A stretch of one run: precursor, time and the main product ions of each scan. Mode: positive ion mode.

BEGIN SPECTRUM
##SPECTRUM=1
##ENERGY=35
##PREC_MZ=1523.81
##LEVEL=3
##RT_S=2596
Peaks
1016.7787 ... 0.092
1097.9575 ... 0.094
1115.7639 ... 0.215
1261.6823 ... 0.099
1278.5836 ... 0.354
1279.7313 ... 0.242
1341.9895 ... 0.096
1359.4512 ... 0.099
1408.7209 ... 0.098
1424.8005 ... 0.092
1477.7948 ... 0.201
1478.7889 ... 0.100
1487.7159 ... 0.091
1494.9471 ... 0.539
1495.8480 ... 0.328
1504.8101 ... 0.807
1505.8894 ... 1.000
1506.7755 ... 0.189
END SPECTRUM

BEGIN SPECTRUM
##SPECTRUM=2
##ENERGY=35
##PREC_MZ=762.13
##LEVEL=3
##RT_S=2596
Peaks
558.6288 ... 0.148
621.7104 ... 0.131
622.5942 ... 0.170
631.0294 ... 0.351
639.9138 ... 0.371
680.5378 ... 0.900
694.8065 ... 0.191
696.5073 ... 0.185
698.4432 ... 0.144
703.6591 ... 0.741
712.5156 ... 0.920
738.8609 ... 0.153
739.5253 ... 0.156
743.9217 ... 0.231
744.5694 ... 0.594
747.9703 ... 1.000
748.5977 ... 0.268
753.1188 ... 0.210
END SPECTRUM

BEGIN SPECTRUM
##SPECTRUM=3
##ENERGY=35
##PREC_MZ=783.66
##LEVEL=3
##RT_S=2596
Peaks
244.2341 ... 0.154
479.3832 ... 0.032
530.3780 ... 0.027
609.6476 ... 0.027
644.3546 ... 0.038
652.6596 ... 1.000
696.2986 ... 0.025
710.9308 ... 0.026
734.2845 ... 0.061
756.9805 ... 0.056
765.8887 ... 0.025
END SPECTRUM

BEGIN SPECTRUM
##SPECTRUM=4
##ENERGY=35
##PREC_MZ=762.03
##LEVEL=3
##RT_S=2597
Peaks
558.4597 ... 0.152
621.9677 ... 0.093
630.9745 ... 0.232
639.8776 ... 0.270
640.5210 ... 0.071
662.4885 ... 0.070
671.6069 ... 0.366
680.3889 ... 0.333
703.6074 ... 0.473
712.4385 ... 0.654
713.1237 ... 0.069
730.7903 ... 0.076
739.6053 ... 0.147
744.2117 ... 0.525
747.9860 ... 1.000
748.6872 ... 0.147
752.8276 ... 0.150
753.5380 ... 0.087
END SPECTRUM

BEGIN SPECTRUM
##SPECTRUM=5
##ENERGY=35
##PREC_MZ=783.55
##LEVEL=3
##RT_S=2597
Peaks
244.1755 ... 0.068
245.0697 ... 0.027
420.1214 ... 0.074
479.4559 ... 0.024
539.9620 ... 0.029
643.5408 ... 0.024
652.5158 ... 1.000
662.0281 ... 0.137
695.4141 ... 0.024
701.9451 ... 0.102
710.9449 ... 0.069
END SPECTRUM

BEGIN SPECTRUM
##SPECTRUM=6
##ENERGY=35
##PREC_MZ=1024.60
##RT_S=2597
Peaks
620.7887 ... 0.133
636.3953 ... 0.119
801.6837 ... 0.538
881.6848 ... 0.525
935.0854 ... 0.286
969.9166 ... 0.086
1003.2805 ... 0.370
1005.6062 ... 1.000
END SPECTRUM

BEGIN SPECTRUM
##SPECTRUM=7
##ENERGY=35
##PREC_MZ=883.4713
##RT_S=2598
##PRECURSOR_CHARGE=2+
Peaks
463.1102 ... 0.036
652.6035 ... 0.281
689.3669 ... 0.058
695.3952 ... 0.035
707.3887 ... 0.124
734.1158 ... 0.401
762.0823 ... 0.080
783.7149 ... 0.120
810.8474 ... 0.095
1059.5773 ... 0.346
1060.6174 ... 0.182
1223.6609 ... 0.061
1303.7291 ... 0.529
1304.7362 ... 0.266
1466.7406 ... 0.045
1505.8987 ... 0.051
1522.7518 ... 1.000
1523.8119 ... 0.836
END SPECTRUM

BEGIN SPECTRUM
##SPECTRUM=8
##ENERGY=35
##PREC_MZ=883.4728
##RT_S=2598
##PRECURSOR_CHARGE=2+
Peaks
652.6558 ... 0.325
653.5380 ... 0.057
707.3527 ... 0.145
734.1975 ... 0.528
735.1172 ... 0.100
783.6749 ... 0.090
810.8043 ... 0.162
866.0526 ... 0.053
992.4710 ... 0.073
1059.6199 ... 0.354
1060.6593 ... 0.222
1061.6865 ... 0.068
1303.6898 ... 0.487
1304.7062 ... 0.336
1305.7977 ... 0.099
1522.8081 ... 1.000
1523.8279 ... 0.928
1524.9227 ... 0.322
END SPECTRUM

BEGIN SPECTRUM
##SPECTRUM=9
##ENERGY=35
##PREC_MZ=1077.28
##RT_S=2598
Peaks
871.6373 ... 0.412
906.3458 ... 0.159
931.7770 ... 0.155
979.7300 ... 0.120
984.9137 ... 1.000
988.1191 ... 0.105
988.8943 ... 0.154
996.9028 ... 0.111
999.7693 ... 0.102
1001.8658 ... 0.226
1006.1306 ... 0.145
1008.2068 ... 0.143
1029.1226 ... 0.266
1030.3220 ... 0.342
1031.3192 ... 0.242
1032.6500 ... 0.153
1042.2761 ... 0.172
1043.3143 ... 0.161
END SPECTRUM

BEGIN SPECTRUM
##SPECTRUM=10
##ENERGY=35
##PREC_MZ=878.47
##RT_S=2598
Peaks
453.5430 ... 0.152
516.8373 ... 0.214
517.4486 ... 0.111
636.3861 ... 0.156
638.3906 ... 0.204
653.3759 ... 0.969
654.4544 ... 0.166
682.0750 ... 0.111
784.5854 ... 0.158
791.2227 ... 0.151
809.4899 ... 0.589
826.1993 ... 0.370
834.2580 ... 0.136
837.6995 ... 0.148
844.5491 ... 0.391
847.2010 ... 1.000
849.1327 ... 0.238
849.8073 ... 0.320
END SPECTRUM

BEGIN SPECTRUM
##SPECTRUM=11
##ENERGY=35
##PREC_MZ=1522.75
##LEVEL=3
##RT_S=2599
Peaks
914.7424 ... 0.089
961.9905 ... 0.084
1009.0251 ... 0.092
1115.6030 ... 0.370
1262.6167 ... 0.087
1278.7600 ... 0.218
1310.4421 ... 0.186
1322.7085 ... 0.120
1359.8357 ... 0.215
1408.8644 ... 0.132
1423.8655 ... 0.206
1469.2234 ... 0.092
1477.3459 ... 0.269
1486.4939 ... 0.093
1492.7737 ... 0.099
1494.7577 ... 0.637
1504.8912 ... 1.000
1505.8445 ... 0.536
END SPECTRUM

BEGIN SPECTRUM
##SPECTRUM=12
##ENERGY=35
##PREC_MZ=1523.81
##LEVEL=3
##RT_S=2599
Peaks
817.7887 ... 0.113
1098.8730 ... 0.120
1115.6382 ... 0.147
1116.6854 ... 0.127
1242.7322 ... 0.116
1260.7222 ... 0.131
1263.0106 ... 0.108
1278.7432 ... 0.261
1279.7891 ... 0.143
1359.9153 ... 0.140
1423.6052 ... 0.136
1488.6864 ... 0.131
1492.7670 ... 0.130
1494.7330 ... 0.473
1495.7941 ... 0.402
1504.8282 ... 0.812
1505.8091 ... 1.000
1506.8706 ... 0.207
END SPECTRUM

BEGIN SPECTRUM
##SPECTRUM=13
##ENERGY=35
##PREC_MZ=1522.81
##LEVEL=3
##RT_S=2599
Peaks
616.3983 ... 0.104
746.4757 ... 0.107
816.5858 ... 0.083
1100.7753 ... 0.099
1115.7141 ... 0.220
1223.7859 ... 0.156
1260.5229 ... 0.095
1278.7839 ... 0.246
1359.6727 ... 0.122
1391.7861 ... 0.099
1409.8887 ... 0.079
1423.6248 ... 0.099
1477.0632 ... 0.101
1477.9371 ... 0.073
1486.7848 ... 0.173
1494.8588 ... 0.491
1504.9692 ... 1.000
1505.8024 ... 0.442
END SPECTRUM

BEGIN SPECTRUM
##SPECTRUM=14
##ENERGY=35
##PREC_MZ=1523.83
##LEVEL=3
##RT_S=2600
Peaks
816.7715 ... 0.117
998.9114 ... 0.083
1115.6793 ... 0.219
1260.7842 ... 0.138
1261.6326 ... 0.108
1278.7671 ... 0.361
1359.6757 ... 0.182
1360.8411 ... 0.113
1409.6865 ... 0.215
1423.7937 ... 0.141
1477.9014 ... 0.192
1478.7615 ... 0.102
1493.0184 ... 0.086
1494.8070 ... 0.557
1495.8422 ... 0.266
1504.8209 ... 0.739
1505.7379 ... 1.000
1506.9001 ... 0.229
END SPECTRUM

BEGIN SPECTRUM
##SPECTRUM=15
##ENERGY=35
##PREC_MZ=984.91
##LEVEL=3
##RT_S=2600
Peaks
573.2075 ... 0.202
754.5626 ... 0.382
905.9280 ... 1.000
976.9396 ... 0.069
END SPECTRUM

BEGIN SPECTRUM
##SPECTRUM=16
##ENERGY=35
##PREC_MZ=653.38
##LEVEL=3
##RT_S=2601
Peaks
297.0170 ... 0.061
340.4598 ... 0.033
341.1859 ... 0.029
357.1577 ... 0.022
383.8933 ... 0.030
418.2678 ... 0.048
522.2957 ... 0.029
540.3536 ... 0.064
635.4069 ... 1.000
636.2827 ... 0.130
END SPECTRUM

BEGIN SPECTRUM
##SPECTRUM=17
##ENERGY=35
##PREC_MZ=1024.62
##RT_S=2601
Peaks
392.3631 ... 0.747
585.6667 ... 0.104
607.4637 ... 0.281
608.4576 ... 0.323
809.3728 ... 0.268
903.9531 ... 0.241
931.2167 ... 0.629
935.4448 ... 0.331
953.7251 ... 0.220
971.1014 ... 1.000
1005.7258 ... 0.487
1006.5664 ... 0.076
1007.8563 ... 0.283
1011.7053 ... 0.357
END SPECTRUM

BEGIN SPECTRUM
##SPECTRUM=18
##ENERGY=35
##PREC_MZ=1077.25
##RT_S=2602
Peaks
866.2502 ... 0.136
871.7235 ... 0.714
905.8691 ... 0.710
963.9003 ... 0.163
970.0181 ... 0.129
984.7673 ... 1.000
988.2097 ... 0.407
988.9928 ... 0.117
992.3140 ... 0.139
1003.2876 ... 0.364
1005.1359 ... 0.124
1008.1584 ... 0.157
1008.8203 ... 0.172
1029.1869 ... 0.206
1030.7937 ... 0.411
1031.7531 ... 0.419
1035.5063 ... 0.127
1060.2843 ... 0.132
END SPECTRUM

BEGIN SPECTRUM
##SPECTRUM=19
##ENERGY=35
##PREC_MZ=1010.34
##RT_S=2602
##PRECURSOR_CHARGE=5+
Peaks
966.8354 ... 0.304
994.9448 ... 0.399
1183.5632 ... 0.646
1215.5703 ... 0.457
1326.3737 ... 0.369
1959.5067 ... 0.264
1964.9598 ... 0.465
1973.1282 ... 0.287
1973.8206 ... 0.519
1976.8075 ... 0.270
1978.4666 ... 0.326
1981.7258 ... 0.507
1983.3375 ... 0.282
1984.5333 ... 0.363
1988.6819 ... 0.633
1994.0277 ... 0.271
1996.4867 ... 0.502
1998.9089 ... 1.000
END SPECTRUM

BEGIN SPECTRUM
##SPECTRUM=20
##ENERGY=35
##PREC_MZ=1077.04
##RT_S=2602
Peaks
485.8707 ... 0.637
488.4735 ... 0.215
833.4083 ... 0.173
849.5833 ... 0.119
964.2705 ... 0.351
982.8938 ... 0.155
988.2494 ... 0.433
1002.4734 ... 0.562
1006.1202 ... 0.244
1006.9004 ... 0.353
1014.1492 ... 0.863
1023.6168 ... 0.208
1026.1262 ... 0.338
1027.0139 ... 0.215
1029.9823 ... 1.000
1030.9033 ... 0.523
1043.3407 ... 0.283
1060.7664 ... 0.139
END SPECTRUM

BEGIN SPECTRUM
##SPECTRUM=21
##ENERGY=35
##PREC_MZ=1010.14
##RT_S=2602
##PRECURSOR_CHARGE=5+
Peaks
1881.4916 ... 0.127
1891.3602 ... 0.182
1896.2968 ... 0.142
1905.9017 ... 0.633
1907.5548 ... 0.140
1922.7870 ... 0.158
1938.2229 ... 0.253
1941.2423 ... 0.143
1949.0385 ... 0.117
1951.6599 ... 0.154
1963.5652 ... 0.892
1970.3221 ... 0.133
1982.1697 ... 0.117
1984.3077 ... 0.275
1989.2272 ... 0.422
1991.8143 ... 0.326
1993.3060 ... 0.399
1996.8406 ... 1.000
END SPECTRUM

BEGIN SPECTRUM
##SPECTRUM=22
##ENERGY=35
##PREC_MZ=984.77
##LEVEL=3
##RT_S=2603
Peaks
364.5929 ... 1.000
END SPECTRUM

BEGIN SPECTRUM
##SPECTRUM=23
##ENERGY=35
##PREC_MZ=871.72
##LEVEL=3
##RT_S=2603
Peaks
356.8737 ... 0.131
454.2872 ... 0.174
477.4076 ... 0.533
497.0312 ... 0.458
594.5086 ... 0.114
638.3598 ... 0.735
719.3090 ... 0.321
744.6057 ... 0.313
771.8723 ... 1.000
END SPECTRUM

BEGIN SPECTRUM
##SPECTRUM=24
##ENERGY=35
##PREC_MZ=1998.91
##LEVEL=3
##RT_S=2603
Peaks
1795.5571 ... 0.071
1894.6606 ... 0.184
1915.4490 ... 0.047
1934.9014 ... 0.138
1949.0359 ... 0.144
1950.7576 ... 0.091
1960.5818 ... 0.047
1961.6853 ... 0.055
1963.5901 ... 0.273
1965.1018 ... 0.094
1966.7869 ... 1.000
1980.7998 ... 0.171
1982.7397 ... 0.091
1984.9343 ... 0.099
1985.8689 ... 0.067
1988.1653 ... 0.312
1988.9883 ... 0.133
1994.6594 ... 0.122
END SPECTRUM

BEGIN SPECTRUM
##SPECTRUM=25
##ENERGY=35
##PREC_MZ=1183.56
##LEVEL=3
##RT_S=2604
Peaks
587.8563 ... 0.157
840.3204 ... 0.378
869.4615 ... 1.000
910.9370 ... 0.408
913.0339 ... 0.349
996.4313 ... 0.363
1094.2748 ... 0.193
1149.2090 ... 0.086
END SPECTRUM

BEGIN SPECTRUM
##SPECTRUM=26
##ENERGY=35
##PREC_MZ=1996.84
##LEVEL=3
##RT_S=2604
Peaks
1871.1809 ... 0.087
1891.7725 ... 0.161
1905.7859 ... 0.142
1908.2107 ... 0.522
1929.1023 ... 0.076
1938.2944 ... 1.000
1941.0903 ... 0.062
1947.5454 ... 0.083
1959.5459 ... 0.136
1965.0325 ... 0.068
1971.7415 ... 0.073
1973.6843 ... 0.077
1974.4382 ... 0.181
1977.0349 ... 0.086
1981.4194 ... 0.177
1985.4021 ... 0.132
1989.7012 ... 0.077
1994.4744 ... 0.115
END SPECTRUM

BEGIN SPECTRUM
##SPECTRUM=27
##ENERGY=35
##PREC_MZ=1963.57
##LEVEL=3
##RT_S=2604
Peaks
1739.2527 ... 0.443
1782.6782 ... 0.119
1853.8772 ... 0.162
1895.9587 ... 0.170
1917.0725 ... 0.116
1918.3997 ... 0.454
1921.5222 ... 0.127
1922.7253 ... 0.169
1930.0261 ... 0.311
1933.4109 ... 1.000
1934.3823 ... 0.098
1939.9551 ... 0.115
1940.6658 ... 0.800
1945.4329 ... 0.173
1947.6604 ... 0.259
1950.6494 ... 0.263
1954.0991 ... 0.745
1958.2249 ... 0.090
END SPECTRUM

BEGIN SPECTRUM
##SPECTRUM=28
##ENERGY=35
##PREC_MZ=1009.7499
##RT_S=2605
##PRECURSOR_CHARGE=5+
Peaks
1908.1888 ... 0.141
1917.4661 ... 0.214
1919.7965 ... 1.000
1923.3575 ... 0.445
1943.1505 ... 0.153
1960.3024 ... 0.326
1964.1852 ... 0.229
1968.3016 ... 0.213
1971.7186 ... 0.379
1972.3542 ... 0.270
1975.4388 ... 0.492
1981.2338 ... 0.994
1983.2003 ... 0.447
1983.8640 ... 0.768
1989.1796 ... 0.226
1990.5388 ... 0.259
1993.1334 ... 0.409
1999.7511 ... 0.257
END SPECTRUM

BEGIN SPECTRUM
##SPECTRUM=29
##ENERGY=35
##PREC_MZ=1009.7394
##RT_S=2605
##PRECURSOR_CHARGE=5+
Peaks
967.0154 ... 0.586
994.9846 ... 0.544
1060.2531 ... 0.316
1069.5315 ... 0.244
1120.8361 ... 0.263
1125.2018 ... 0.361
1165.9678 ... 0.227
1183.8218 ... 0.623
1215.7795 ... 1.000
1288.8870 ... 0.326
1326.4313 ... 0.531
1413.2053 ... 0.288
1578.1119 ... 0.226
1945.2697 ... 0.203
1981.2242 ... 0.652
1982.1874 ... 0.531
1983.4286 ... 0.570
1992.6346 ... 0.291
END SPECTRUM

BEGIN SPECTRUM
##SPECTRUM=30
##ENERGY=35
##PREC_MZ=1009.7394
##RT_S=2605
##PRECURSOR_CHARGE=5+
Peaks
930.1035 ... 0.192
962.7992 ... 0.149
966.9572 ... 0.668
995.1337 ... 0.566
1060.2356 ... 0.287
1069.5864 ... 0.290
1120.9780 ... 0.210
1125.2329 ... 0.526
1166.1567 ... 0.329
1183.8337 ... 0.757
1215.8745 ... 1.000
1288.6970 ... 0.197
1326.4635 ... 0.571
1413.1995 ... 0.354
1577.9366 ... 0.210
1906.5271 ... 0.525
1984.2664 ... 0.243
1998.0896 ... 0.160
END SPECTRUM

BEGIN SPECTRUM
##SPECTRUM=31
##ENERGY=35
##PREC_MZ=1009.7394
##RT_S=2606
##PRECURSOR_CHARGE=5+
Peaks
1776.5675 ... 0.426
1875.9418 ... 0.284
1899.2585 ... 0.413
1958.3225 ... 0.439
1962.6786 ... 0.323
1966.6736 ... 0.425
1968.6906 ... 0.211
1973.8123 ... 0.272
1977.1039 ... 0.341
1978.5309 ... 0.226
1980.8026 ... 0.272
1985.5360 ... 0.548
1986.9603 ... 0.249
1989.4226 ... 1.000
1991.3448 ... 0.429
1994.3715 ... 0.359
1996.1991 ... 0.262
1999.5598 ... 0.230
END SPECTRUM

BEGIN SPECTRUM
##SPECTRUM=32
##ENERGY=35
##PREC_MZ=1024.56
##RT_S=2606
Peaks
408.8940 ... 0.219
561.9384 ... 0.180
818.0157 ... 0.196
877.5533 ... 0.367
880.3677 ... 0.188
884.6204 ... 0.149
910.3870 ... 0.867
983.5360 ... 1.000
989.4434 ... 0.250
1006.1260 ... 0.476
END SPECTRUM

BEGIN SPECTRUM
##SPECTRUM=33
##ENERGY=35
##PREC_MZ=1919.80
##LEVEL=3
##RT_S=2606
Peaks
1127.6084 ... 0.056
1680.8447 ... 0.111
1786.9902 ... 0.059
1827.6868 ... 0.382
1832.7336 ... 0.388
1837.5503 ... 0.067
1842.2834 ... 0.117
1854.8259 ... 0.141
1863.2893 ... 0.063
1869.7827 ... 0.144
1873.5232 ... 0.102
1876.7363 ... 0.073
1885.6943 ... 0.050
1896.3623 ... 0.189
1910.9358 ... 1.000
1914.6316 ... 0.688
1915.6023 ... 0.260
1916.8647 ... 0.051
END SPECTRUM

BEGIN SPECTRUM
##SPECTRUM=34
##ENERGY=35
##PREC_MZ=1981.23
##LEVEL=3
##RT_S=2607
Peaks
1900.6853 ... 0.264
1919.4817 ... 0.132
1927.4260 ... 0.191
1928.6765 ... 0.415
1932.8218 ... 0.266
1935.6545 ... 0.470
1942.7131 ... 0.160
1945.2727 ... 0.427
1951.6011 ... 0.132
1956.6414 ... 0.429
1961.6643 ... 0.195
1962.4524 ... 1.000
1963.0552 ... 0.644
1968.4133 ... 0.198
1972.6213 ... 0.174
1973.7039 ... 0.243
1974.3635 ... 0.234
1975.0850 ... 0.788
END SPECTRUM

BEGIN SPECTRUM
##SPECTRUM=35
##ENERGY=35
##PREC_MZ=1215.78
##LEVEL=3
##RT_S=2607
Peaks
418.0251 ... 0.095
592.0648 ... 0.223
1137.7346 ... 0.420
1165.9336 ... 1.000
END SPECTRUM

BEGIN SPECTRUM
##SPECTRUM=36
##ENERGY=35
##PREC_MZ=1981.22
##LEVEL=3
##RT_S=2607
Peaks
1873.5239 ... 0.056
1877.4822 ... 0.075
1902.3738 ... 0.053
1906.2324 ... 0.084
1913.5588 ... 1.000
1935.1768 ... 0.104
1941.6006 ... 0.121
1942.5378 ... 0.062
1948.2546 ... 0.112
1955.7231 ... 0.053
1956.7981 ... 0.216
1960.7112 ... 0.229
1961.9402 ... 0.213
1966.7473 ... 0.082
1967.9407 ... 0.565
1968.9763 ... 0.409
1969.7068 ... 0.185
1970.9434 ... 0.091
END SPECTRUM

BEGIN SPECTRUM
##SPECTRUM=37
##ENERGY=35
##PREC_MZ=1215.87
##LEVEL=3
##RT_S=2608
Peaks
600.6194 ... 0.139
623.5386 ... 0.782
684.3568 ... 0.150
699.8566 ... 0.229
883.3313 ... 0.423
996.4668 ... 0.258
1179.2948 ... 1.000
1183.5338 ... 0.159
1184.6494 ... 0.150
1196.7722 ... 0.120
END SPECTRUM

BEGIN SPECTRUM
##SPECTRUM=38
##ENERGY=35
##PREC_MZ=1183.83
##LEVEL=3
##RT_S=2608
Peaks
494.5919 ... 0.200
592.8969 ... 0.116
622.8235 ... 0.144
755.3128 ... 0.220
775.4924 ... 0.162
782.5503 ... 0.186
839.8900 ... 0.414
879.5927 ... 0.496
929.2373 ... 0.127
934.2236 ... 0.161
1065.0438 ... 0.260
1109.9871 ... 0.109
1118.6393 ... 0.334
1119.2863 ... 0.140
1142.8420 ... 1.000
1147.1104 ... 0.280
1155.9644 ... 0.833
END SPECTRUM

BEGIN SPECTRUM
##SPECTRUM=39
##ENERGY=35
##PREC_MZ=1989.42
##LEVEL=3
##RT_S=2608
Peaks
1895.3188 ... 0.234
1908.3047 ... 0.139
1926.5217 ... 0.502
1931.4553 ... 0.171
1932.3611 ... 0.114
1934.3101 ... 0.359
1943.9683 ... 1.000
1950.7610 ... 0.129
1961.3708 ... 0.161
1962.9797 ... 0.145
1967.1384 ... 0.722
1968.9636 ... 0.564
1970.3687 ... 0.461
1976.3203 ... 0.196
1977.3787 ... 0.124
1981.4031 ... 0.163
1983.3086 ... 0.612
1986.7163 ... 0.140
END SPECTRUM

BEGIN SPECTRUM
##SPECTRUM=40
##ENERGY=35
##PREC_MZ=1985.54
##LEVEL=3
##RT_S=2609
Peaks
1902.5920 ... 0.150
1912.5852 ... 0.033
1914.7185 ... 0.044
1926.8706 ... 0.044
1927.8059 ... 0.067
1937.1252 ... 0.036
1948.0681 ... 0.038
1951.4060 ... 0.054
1957.9336 ... 0.104
1960.2947 ... 0.077
1963.1909 ... 0.209
1965.7312 ... 0.195
1973.8718 ... 0.099
1974.5898 ... 0.124
1976.1213 ... 0.052
1977.2097 ... 0.184
1978.2114 ... 0.090
1982.1868 ... 1.000
END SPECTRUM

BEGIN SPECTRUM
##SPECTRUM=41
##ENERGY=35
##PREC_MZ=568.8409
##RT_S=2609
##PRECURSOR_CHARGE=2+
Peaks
387.4330 ... 0.041
394.3086 ... 0.027
405.2685 ... 0.402
453.7801 ... 0.157
489.3342 ... 0.192
503.3378 ... 1.000
504.4985 ... 0.027
522.3889 ... 0.044
545.9394 ... 0.032
601.3637 ... 0.096
615.4803 ... 0.064
732.4449 ... 0.639
743.5380 ... 0.139
845.5355 ... 0.024
877.5357 ... 0.025
892.5103 ... 0.033
906.6345 ... 0.172
1005.5850 ... 0.225
END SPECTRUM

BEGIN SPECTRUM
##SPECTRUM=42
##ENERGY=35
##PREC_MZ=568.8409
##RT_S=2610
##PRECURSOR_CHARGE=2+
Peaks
394.1432 ... 0.029
405.2952 ... 0.340
406.2975 ... 0.055
453.8964 ... 0.156
489.4663 ... 0.138
503.4481 ... 1.000
522.3367 ... 0.029
560.0584 ... 0.026
601.3657 ... 0.057
615.3707 ... 0.039
732.4206 ... 0.460
733.4050 ... 0.174
743.4791 ... 0.103
744.5908 ... 0.033
906.5108 ... 0.102
907.6128 ... 0.052
1005.5507 ... 0.139
1006.6768 ... 0.080
END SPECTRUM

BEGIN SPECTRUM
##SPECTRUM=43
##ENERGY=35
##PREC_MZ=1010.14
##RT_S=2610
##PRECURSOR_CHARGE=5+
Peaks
1840.9960 ... 0.091
1859.8275 ... 0.149
1867.7599 ... 0.191
1897.5740 ... 0.112
1926.9005 ... 0.188
1936.5455 ... 0.332
1947.0597 ... 0.313
1965.5787 ... 0.091
1969.9955 ... 0.090
1971.5016 ... 0.088
1975.1868 ... 1.000
1980.3214 ... 0.468
1981.1927 ... 0.095
1984.4236 ... 0.200
1991.1017 ... 0.109
1992.9147 ... 0.085
1996.0189 ... 0.211
1996.9935 ... 0.595
END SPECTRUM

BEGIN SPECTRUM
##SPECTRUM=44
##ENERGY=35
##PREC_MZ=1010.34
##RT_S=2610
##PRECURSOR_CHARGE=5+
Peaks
966.9115 ... 0.627
995.2715 ... 0.773
1060.0973 ... 0.326
1125.0648 ... 0.477
1183.8110 ... 1.000
1215.7446 ... 0.991
1326.5375 ... 0.685
1577.9230 ... 0.293
1842.3243 ... 0.268
1858.2294 ... 0.309
1900.7238 ... 0.243
1944.4010 ... 0.741
1947.1757 ... 0.401
1962.4991 ... 0.321
1971.5455 ... 0.248
1978.7743 ... 0.380
1979.6506 ... 0.322
1996.6698 ... 0.301
END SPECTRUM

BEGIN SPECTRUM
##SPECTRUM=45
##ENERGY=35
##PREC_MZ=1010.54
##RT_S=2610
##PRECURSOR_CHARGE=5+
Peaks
930.2269 ... 0.209
966.8416 ... 0.763
995.1238 ... 0.583
1059.9673 ... 0.228
1069.5476 ... 0.247
1125.3643 ... 0.382
1165.9822 ... 0.153
1183.7737 ... 1.000
1215.7861 ... 0.908
1216.7317 ... 0.122
1288.7607 ... 0.296
1326.5760 ... 0.588
1413.0020 ... 0.242
1413.6268 ... 0.226
1578.0741 ... 0.254
1961.8831 ... 0.167
1973.1740 ... 0.199
1991.1080 ... 0.170
END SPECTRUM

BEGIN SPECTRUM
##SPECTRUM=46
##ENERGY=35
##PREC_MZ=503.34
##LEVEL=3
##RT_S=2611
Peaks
339.2409 ... 0.052
391.4900 ... 0.024
405.3963 ... 0.466
425.3452 ... 0.021
439.2767 ... 0.026
446.8834 ... 0.196
453.8861 ... 0.160
480.6131 ... 0.027
489.3731 ... 1.000
490.2585 ... 0.026
494.5534 ... 0.191
END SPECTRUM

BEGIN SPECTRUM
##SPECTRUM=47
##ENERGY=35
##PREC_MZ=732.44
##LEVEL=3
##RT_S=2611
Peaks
292.1001 ... 0.021
339.3010 ... 0.130
391.3492 ... 0.078
485.2943 ... 0.024
502.3815 ... 0.320
504.4965 ... 0.060
522.2534 ... 0.036
573.4822 ... 0.092
583.2938 ... 0.030
584.4378 ... 0.090
601.3711 ... 1.000
714.5037 ... 0.114
END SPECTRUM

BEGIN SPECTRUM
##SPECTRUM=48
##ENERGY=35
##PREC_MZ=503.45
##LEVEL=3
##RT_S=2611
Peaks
249.0724 ... 0.033
339.2858 ... 0.108
340.3433 ... 0.020
391.3733 ... 0.036
405.2891 ... 0.508
406.3102 ... 0.051
413.3593 ... 0.029
421.7928 ... 0.033
438.0149 ... 0.040
446.9812 ... 0.133
453.8528 ... 0.182
480.7772 ... 0.065
486.1229 ... 0.036
489.3604 ... 1.000
490.0717 ... 0.248
494.5508 ... 0.319
END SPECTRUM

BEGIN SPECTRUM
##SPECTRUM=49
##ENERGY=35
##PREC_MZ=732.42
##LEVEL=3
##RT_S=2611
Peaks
339.1736 ... 0.167
391.3277 ... 0.039
502.3521 ... 0.305
504.4393 ... 0.028
522.3432 ... 0.029
556.3369 ... 0.039
573.4736 ... 0.124
583.4049 ... 0.030
584.4879 ... 0.116
601.4226 ... 1.000
714.3620 ... 0.050
END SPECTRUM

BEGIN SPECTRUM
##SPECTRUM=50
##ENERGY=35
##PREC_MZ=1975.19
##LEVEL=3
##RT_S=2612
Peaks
1880.1580 ... 0.135
1883.2415 ... 0.217
1890.4221 ... 0.087
1893.3291 ... 0.091
1894.4141 ... 0.346
1917.7410 ... 0.115
1928.3396 ... 0.316
1932.2192 ... 0.615
1940.4524 ... 0.107
1941.8904 ... 0.101
1947.8149 ... 0.175
1949.5691 ... 0.818
1951.9138 ... 0.108
1952.5518 ... 0.370
1960.5549 ... 0.122
1963.5376 ... 0.207
1965.5330 ... 1.000
1968.5449 ... 0.093
END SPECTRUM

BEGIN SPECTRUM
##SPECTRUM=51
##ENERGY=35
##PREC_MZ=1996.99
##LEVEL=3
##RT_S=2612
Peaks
1886.4824 ... 0.220
1892.1643 ... 0.085
1902.8831 ... 0.076
1916.0637 ... 0.086
1919.3674 ... 0.058
1925.1116 ... 0.050
1934.5442 ... 0.160
1950.4363 ... 0.301
1958.5261 ... 0.162
1974.7649 ... 0.091
1981.8564 ... 0.070
1984.2864 ... 0.048
1985.5947 ... 0.290
1987.8875 ... 0.060
1990.5234 ... 0.077
1991.9910 ... 0.067
1993.3318 ... 1.000
1994.5090 ... 0.088
END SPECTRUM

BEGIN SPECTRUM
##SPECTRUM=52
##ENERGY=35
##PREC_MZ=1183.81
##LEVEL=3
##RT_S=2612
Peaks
476.4000 ... 0.382
681.7938 ... 0.323
801.2964 ... 0.333
863.9353 ... 0.597
868.3749 ... 0.176
978.8317 ... 0.167
993.6438 ... 0.363
1003.7397 ... 1.000
1023.3857 ... 0.528
1059.2922 ... 0.965
1070.7466 ... 0.488
1098.4036 ... 0.186
1103.6248 ... 0.421
1140.9077 ... 0.651
1155.6156 ... 0.176
END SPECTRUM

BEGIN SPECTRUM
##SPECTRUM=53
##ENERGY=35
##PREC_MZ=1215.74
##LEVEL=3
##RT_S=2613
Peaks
413.8087 ... 0.215
1061.9528 ... 1.000
1083.5469 ... 0.209
1190.2163 ... 0.823
END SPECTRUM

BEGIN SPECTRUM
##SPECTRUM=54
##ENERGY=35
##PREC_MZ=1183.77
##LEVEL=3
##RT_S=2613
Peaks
368.2278 ... 0.044
424.3568 ... 0.146
536.0557 ... 0.181
623.3667 ... 0.097
624.6056 ... 0.217
997.5120 ... 0.098
1024.6262 ... 1.000
1041.7988 ... 0.053
1079.9951 ... 0.106
1096.8608 ... 0.453
1130.8303 ... 0.595
1141.2526 ... 0.141
1155.5264 ... 0.586
1159.8503 ... 0.053
1165.8804 ... 0.097
END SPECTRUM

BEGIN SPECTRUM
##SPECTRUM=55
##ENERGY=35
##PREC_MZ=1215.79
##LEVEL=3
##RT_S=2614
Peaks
348.1642 ... 0.292
502.1597 ... 0.309
763.1299 ... 1.000
1118.5289 ... 0.723
1121.0791 ... 0.245
1192.6666 ... 0.257
END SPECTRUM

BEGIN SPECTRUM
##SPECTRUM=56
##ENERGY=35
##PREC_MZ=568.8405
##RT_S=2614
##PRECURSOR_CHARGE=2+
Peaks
263.0691 ... 0.022
387.3796 ... 0.034
394.2239 ... 0.028
405.2172 ... 0.435
453.7864 ... 0.160
489.3099 ... 0.189
503.2879 ... 1.000
504.1025 ... 0.027
522.3292 ... 0.042
545.9791 ... 0.036
601.4155 ... 0.078
615.4828 ... 0.054
732.3994 ... 0.688
743.4452 ... 0.170
877.4921 ... 0.032
892.4902 ... 0.025
906.5137 ... 0.198
1005.6055 ... 0.270
END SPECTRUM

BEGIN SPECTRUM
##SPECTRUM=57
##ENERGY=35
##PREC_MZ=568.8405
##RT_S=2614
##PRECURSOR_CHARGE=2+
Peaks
387.3775 ... 0.030
394.1888 ... 0.037
405.2758 ... 0.300
406.2861 ... 0.046
453.8687 ... 0.132
489.4915 ... 0.160
503.4520 ... 1.000
522.3461 ... 0.028
546.1594 ... 0.029
601.3455 ... 0.071
615.5537 ... 0.040
732.4274 ... 0.441
733.4589 ... 0.136
743.4921 ... 0.098
906.5645 ... 0.126
907.6104 ... 0.037
1005.6168 ... 0.165
1006.6456 ... 0.087
END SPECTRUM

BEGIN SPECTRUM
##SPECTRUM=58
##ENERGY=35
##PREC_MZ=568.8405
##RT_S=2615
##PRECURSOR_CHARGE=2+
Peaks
405.2595 ... 0.472
406.3755 ... 0.096
453.9562 ... 0.167
489.5707 ... 0.234
503.2943 ... 1.000
503.9327 ... 0.741
560.0409 ... 0.055
601.3583 ... 0.060
615.4322 ... 0.069
732.4625 ... 0.643
733.4452 ... 0.313
734.4753 ... 0.055
743.4806 ... 0.136
744.5694 ... 0.080
906.5132 ... 0.177
907.5405 ... 0.091
1005.6208 ... 0.226
1006.6386 ... 0.160
END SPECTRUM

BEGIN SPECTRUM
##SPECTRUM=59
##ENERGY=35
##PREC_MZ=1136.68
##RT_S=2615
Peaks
339.1738 ... 0.050
502.3560 ... 0.149
601.3260 ... 0.345
615.4547 ... 0.097
714.4279 ... 0.094
732.4197 ... 0.445
743.5009 ... 0.151
778.4759 ... 0.065
845.5331 ... 0.119
877.5398 ... 0.068
888.4716 ... 0.050
892.5337 ... 0.068
906.5630 ... 0.380
987.5999 ... 0.095
988.6934 ... 0.053
1005.5969 ... 1.000
1118.5498 ... 0.126
1119.5354 ... 0.060
END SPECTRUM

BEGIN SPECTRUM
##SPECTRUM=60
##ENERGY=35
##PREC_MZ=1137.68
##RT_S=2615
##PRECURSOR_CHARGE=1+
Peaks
502.3180 ... 0.142
601.3745 ... 0.342
602.3870 ... 0.079
615.4396 ... 0.082
714.4785 ... 0.074
732.4670 ... 0.333
733.5106 ... 0.139
743.5183 ... 0.137
778.4535 ... 0.096
845.5398 ... 0.114
877.3898 ... 0.101
906.5753 ... 0.397
907.6023 ... 0.195
988.6521 ... 0.079
1005.6052 ... 1.000
1006.6897 ... 0.467
1118.7007 ... 0.093
1119.6724 ... 0.130
END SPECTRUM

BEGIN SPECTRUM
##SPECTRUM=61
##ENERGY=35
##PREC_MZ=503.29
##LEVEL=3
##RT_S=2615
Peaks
249.2605 ... 0.026
338.8755 ... 0.044
339.4884 ... 0.026
405.2494 ... 0.394
432.6999 ... 0.028
446.8654 ... 0.051
453.8324 ... 0.124
460.1681 ... 0.021
480.7217 ... 0.034
489.3308 ... 1.000
490.1267 ... 0.022
494.3329 ... 0.080
495.0458 ... 0.040
END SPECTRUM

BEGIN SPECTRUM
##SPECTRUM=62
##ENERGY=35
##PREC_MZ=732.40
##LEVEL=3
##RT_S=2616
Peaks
292.3204 ... 0.026
339.2318 ... 0.110
391.3036 ... 0.050
473.3447 ... 0.021
502.3930 ... 0.263
504.2184 ... 0.038
573.4321 ... 0.121
583.4282 ... 0.040
584.3441 ... 0.081
601.4670 ... 1.000
714.4366 ... 0.110
END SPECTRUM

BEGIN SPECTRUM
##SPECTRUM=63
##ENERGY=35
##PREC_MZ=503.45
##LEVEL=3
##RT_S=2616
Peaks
211.0411 ... 0.028
339.2592 ... 0.027
405.2974 ... 0.493
433.3148 ... 0.036
440.4026 ... 0.022
446.9158 ... 0.047
453.8334 ... 0.088
480.6303 ... 0.022
487.1079 ... 0.024
489.4804 ... 1.000
494.5740 ... 0.130
END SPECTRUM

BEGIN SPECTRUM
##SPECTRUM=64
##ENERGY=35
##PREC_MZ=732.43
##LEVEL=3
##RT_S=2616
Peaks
339.3045 ... 0.170
391.1955 ... 0.070
465.7741 ... 0.030
474.3297 ... 0.044
502.1624 ... 0.288
504.4192 ... 0.023
522.3551 ... 0.043
573.4329 ... 0.135
583.3061 ... 0.057
584.3897 ... 0.112
601.4169 ... 1.000
697.3086 ... 0.029
714.5329 ... 0.165
END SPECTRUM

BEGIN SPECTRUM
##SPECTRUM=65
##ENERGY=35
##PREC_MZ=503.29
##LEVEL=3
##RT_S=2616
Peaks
182.9464 ... 0.022
210.6929 ... 0.033
339.1932 ... 0.051
387.3846 ... 0.034
389.4179 ... 0.025
391.2822 ... 0.028
398.5272 ... 0.023
405.2400 ... 0.437
438.3880 ... 0.036
446.8293 ... 0.116
453.7800 ... 0.105
486.9181 ... 0.029
489.4079 ... 1.000
494.3404 ... 0.076
495.0683 ... 0.082
END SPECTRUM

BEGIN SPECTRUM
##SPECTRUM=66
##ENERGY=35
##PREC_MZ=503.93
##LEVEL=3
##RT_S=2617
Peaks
210.7580 ... 0.027
277.1705 ... 0.034
339.3533 ... 0.069
340.2312 ... 0.023
391.2638 ... 0.035
405.2401 ... 0.499
406.4319 ... 0.124
424.2697 ... 0.033
433.3414 ... 0.024
446.8945 ... 0.184
447.7253 ... 0.024
453.9774 ... 0.283
480.9153 ... 0.054
489.3670 ... 1.000
490.1163 ... 0.522
494.7361 ... 0.274
495.4792 ... 0.053
END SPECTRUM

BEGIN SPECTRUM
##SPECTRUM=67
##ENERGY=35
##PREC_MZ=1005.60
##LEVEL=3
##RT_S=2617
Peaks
339.3327 ... 0.130
387.4673 ... 0.107
486.4956 ... 0.111
502.3772 ... 0.311
504.5580 ... 0.361
573.5432 ... 0.162
601.3694 ... 0.714
667.4959 ... 0.431
714.5243 ... 0.178
777.5038 ... 0.161
778.4950 ... 0.158
870.5033 ... 0.109
892.6100 ... 0.737
918.5648 ... 0.175
960.7734 ... 0.105
977.6462 ... 0.375
987.5702 ... 1.000
988.7314 ... 0.412
END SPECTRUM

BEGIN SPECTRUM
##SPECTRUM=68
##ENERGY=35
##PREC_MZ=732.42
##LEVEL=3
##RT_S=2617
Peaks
339.4355 ... 0.135
374.0324 ... 0.047
457.2397 ... 0.021
474.1874 ... 0.049
502.3146 ... 0.273
504.4089 ... 0.070
522.4534 ... 0.050
573.3580 ... 0.102
583.6396 ... 0.057
584.4508 ... 0.138
601.4118 ... 1.000
619.5106 ... 0.022
697.7546 ... 0.023
714.4813 ... 0.065
END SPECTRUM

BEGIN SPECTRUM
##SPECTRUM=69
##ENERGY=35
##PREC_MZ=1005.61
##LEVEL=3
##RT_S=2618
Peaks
387.3594 ... 0.180
405.5057 ... 0.099
502.2813 ... 0.194
504.5382 ... 0.103
601.3232 ... 0.557
649.4252 ... 0.110
667.4587 ... 0.512
714.6695 ... 0.131
729.4392 ... 0.177
743.1641 ... 0.197
777.4824 ... 0.244
778.6531 ... 0.250
795.4226 ... 0.155
874.5973 ... 0.134
892.5839 ... 0.525
960.5713 ... 0.132
987.6431 ... 1.000
988.7285 ... 0.688
END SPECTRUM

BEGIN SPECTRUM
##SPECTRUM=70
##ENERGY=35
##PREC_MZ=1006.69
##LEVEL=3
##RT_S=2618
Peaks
387.4754 ... 0.188
486.9859 ... 0.237
552.3853 ... 0.321
601.4707 ... 0.906
602.3685 ... 0.919
666.1544 ... 0.245
668.5347 ... 0.420
730.0296 ... 0.348
778.5747 ... 0.288
779.4446 ... 1.000
796.9644 ... 0.259
889.4269 ... 0.201
893.7139 ... 0.323
919.5074 ... 0.285
961.5618 ... 0.264
987.7545 ... 0.206
988.4301 ... 0.785
989.4094 ... 0.826
END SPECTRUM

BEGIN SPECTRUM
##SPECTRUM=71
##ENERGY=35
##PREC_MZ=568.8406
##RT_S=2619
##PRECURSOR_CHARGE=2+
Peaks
263.0599 ... 0.029
387.5092 ... 0.029
394.3001 ... 0.032
405.2693 ... 0.355
453.8018 ... 0.160
489.3022 ... 0.170
503.3286 ... 1.000
522.2996 ... 0.038
545.9386 ... 0.036
601.3795 ... 0.071
615.4864 ... 0.047
732.4317 ... 0.608
743.5096 ... 0.131
877.3793 ... 0.030
892.4709 ... 0.021
906.6269 ... 0.159
1005.6245 ... 0.230
END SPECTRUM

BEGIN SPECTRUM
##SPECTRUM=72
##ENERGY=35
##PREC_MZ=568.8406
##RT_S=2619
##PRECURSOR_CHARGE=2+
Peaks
387.3858 ... 0.033
405.2603 ... 0.331
406.3561 ... 0.043
453.8870 ... 0.175
489.4659 ... 0.176
502.7912 ... 0.043
503.5029 ... 1.000
522.3091 ... 0.033
601.3912 ... 0.069
615.3476 ... 0.048
732.4061 ... 0.541
733.5236 ... 0.172
743.4893 ... 0.126
744.4354 ... 0.033
906.5109 ... 0.166
907.6509 ... 0.052
1005.6019 ... 0.187
1006.6345 ... 0.086
END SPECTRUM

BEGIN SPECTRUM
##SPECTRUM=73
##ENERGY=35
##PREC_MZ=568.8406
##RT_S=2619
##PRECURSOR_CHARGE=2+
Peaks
405.3134 ... 0.301
406.3086 ... 0.073
454.0142 ... 0.103
489.5604 ... 0.146
503.5559 ... 1.000
560.0962 ... 0.032
601.3299 ... 0.060
602.5041 ... 0.026
615.4631 ... 0.033
732.4515 ... 0.383
733.4540 ... 0.160
734.4810 ... 0.031
743.4716 ... 0.069
744.6434 ... 0.032
906.5632 ... 0.071
907.5457 ... 0.058
1005.5722 ... 0.102
1006.6252 ... 0.086
END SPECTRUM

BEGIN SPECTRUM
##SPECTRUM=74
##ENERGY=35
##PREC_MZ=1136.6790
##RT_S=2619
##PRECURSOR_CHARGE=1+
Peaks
339.3034 ... 0.058
502.3369 ... 0.192
601.3590 ... 0.383
615.5046 ... 0.112
714.4588 ... 0.090
732.5174 ... 0.452
743.5975 ... 0.175
778.3774 ... 0.062
793.5195 ... 0.066
845.4929 ... 0.128
877.4701 ... 0.071
892.5627 ... 0.095
906.5186 ... 0.422
987.6001 ... 0.085
988.5862 ... 0.075
1005.7028 ... 1.000
1118.6965 ... 0.105
1119.6110 ... 0.067
END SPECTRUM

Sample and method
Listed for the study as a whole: food metagenome, blank sample
Acquired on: LTQ-FT (Thermo Fisher Scientific)
Run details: organism: food metagenome; food: Yogurt
Project: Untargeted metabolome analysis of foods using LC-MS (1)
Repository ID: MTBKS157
